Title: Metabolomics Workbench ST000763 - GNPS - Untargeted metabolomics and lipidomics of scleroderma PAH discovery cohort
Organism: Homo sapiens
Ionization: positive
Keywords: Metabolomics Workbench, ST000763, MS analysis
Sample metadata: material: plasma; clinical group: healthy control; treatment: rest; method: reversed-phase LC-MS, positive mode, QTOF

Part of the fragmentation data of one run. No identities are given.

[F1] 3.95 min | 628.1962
strong (>30%): 371.0995 355.0694 628.1943
medium (5-30%): 445.1207 223.0633 266.9982 341.0175 281.0496 429.0887 611.1661

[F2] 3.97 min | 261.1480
strong (>30%): 98.9757 140.0031
medium (5-30%): 141.0031 159.0320 99.9794 158.9948 160.0384 201.0624 159.9997 219.1577

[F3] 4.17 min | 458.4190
strong (>30%): 88.1130 458.4200 398.2931
medium (5-30%): 285.1662 173.0420 397.2966 441.3234 423.3577
weak (<5%): 315.1829 286.1624

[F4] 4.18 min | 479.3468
strong (>30%): 88.1137
medium (5-30%): 89.1168

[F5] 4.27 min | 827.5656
strong (>30%): 827.5723 767.4565
medium (5-30%): 437.3398 437.1945 708.3873 184.0714 669.4932 436.3517 100.1112 664.3506

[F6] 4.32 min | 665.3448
strong (>30%): 665.3488
medium (5-30%): 603.4294 411.1838 237.1661 119.0844 133.0656 531.2858 279.1214 605.4369 413.2773

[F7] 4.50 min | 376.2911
strong (>30%): 376.2966
medium (5-30%): 341.2938 256.9632
weak (<5%): 102.0925 293.1872 359.3038 213.0426

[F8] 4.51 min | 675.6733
strong (>30%): 338.3414 675.6763 184.0739
medium (5-30%): 321.3143 185.0760 616.1746 186.0771
weak (<5%): 616.1954

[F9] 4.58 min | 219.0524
strong (>30%): 98.9755
medium (5-30%): 159.0329 158.9973 203.1416 54.9882
weak (<5%): 177.0673

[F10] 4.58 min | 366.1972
strong (>30%): 279.0934 366.1990 88.1123
medium (5-30%): 284.2963 223.1080 201.0470 282.1747 181.0578

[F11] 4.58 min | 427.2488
strong (>30%): 179.0021 88.1119 410.4130 164.9872 410.2418 247.0603 366.9576
medium (5-30%): 340.1779 326.3361
weak (<5%): 261.0709

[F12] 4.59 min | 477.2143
strong (>30%): 417.1591 335.1768 361.0961
medium (5-30%): 279.1133 271.2043 305.0348 223.0516 215.1424 477.2155

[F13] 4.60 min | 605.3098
strong (>30%): 605.3125
medium (5-30%): 549.1219
weak (<5%): 399.1425 399.2038 225.0641 279.1134 161.0910 215.1241 399.1220 335.1698

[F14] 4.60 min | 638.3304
strong (>30%): 621.3100
medium (5-30%): 638.3359 509.1823 565.2464 453.1199

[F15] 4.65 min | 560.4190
strong (>30%): 88.1136
medium (5-30%): 391.2840 516.2516 170.1274 109.0995

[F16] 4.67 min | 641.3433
strong (>30%): 624.3172
medium (5-30%): 641.3442 512.1926 568.2549 511.1886
weak (<5%): 567.2527

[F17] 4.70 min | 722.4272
strong (>30%): 722.4245 621.3081 102.1286
weak (<5%): 509.1823 565.2454

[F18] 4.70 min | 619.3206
strong (>30%): 431.1421

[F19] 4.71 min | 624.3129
strong (>30%): 624.3201
medium (5-30%): 512.1946 568.2559 511.1896 567.2532
weak (<5%): 455.1280 456.1327 510.1869 336.1810 224.0564

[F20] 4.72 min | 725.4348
strong (>30%): 643.2916 725.4378
medium (5-30%): 684.2327 102.1284

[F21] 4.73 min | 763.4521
strong (>30%): 143.1546 763.4523
medium (5-30%): 143.1180 703.2983
weak (<5%): 643.2893

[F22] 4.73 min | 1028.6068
strong (>30%): 621.3103 638.3375
medium (5-30%): 1028.6129 565.2482
weak (<5%): 509.1857

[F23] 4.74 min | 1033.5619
strong (>30%): 1033.5686 643.2918 413.2662

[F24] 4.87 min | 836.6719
strong (>30%): 429.3719 836.6722 165.0905
medium (5-30%): 446.4002 819.5076 763.4544
weak (<5%): 205.1212

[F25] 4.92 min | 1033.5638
strong (>30%): 1033.5614 413.2664 643.2912

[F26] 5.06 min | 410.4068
strong (>30%): 393.2896 149.0236 150.0260 410.4091
medium (5-30%): 151.0282 59.0625 167.0326 168.0361 350.2600 88.1136

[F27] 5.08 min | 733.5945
strong (>30%): 675.5414
medium (5-30%): 184.0734 733.5906

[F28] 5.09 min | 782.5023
strong (>30%): 782.4998 697.5225
medium (5-30%): 638.4483 514.4557

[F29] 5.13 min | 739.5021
strong (>30%): 739.4975 413.2613
medium (5-30%): 681.5608 680.4393 697.5389 681.5336 680.4617 556.4680 616.3945 348.3253

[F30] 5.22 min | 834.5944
strong (>30%): 834.5861 723.5352 816.5853
medium (5-30%): 492.4692 776.5958 776.5203 803.4873 492.4905 184.0742 664.4631
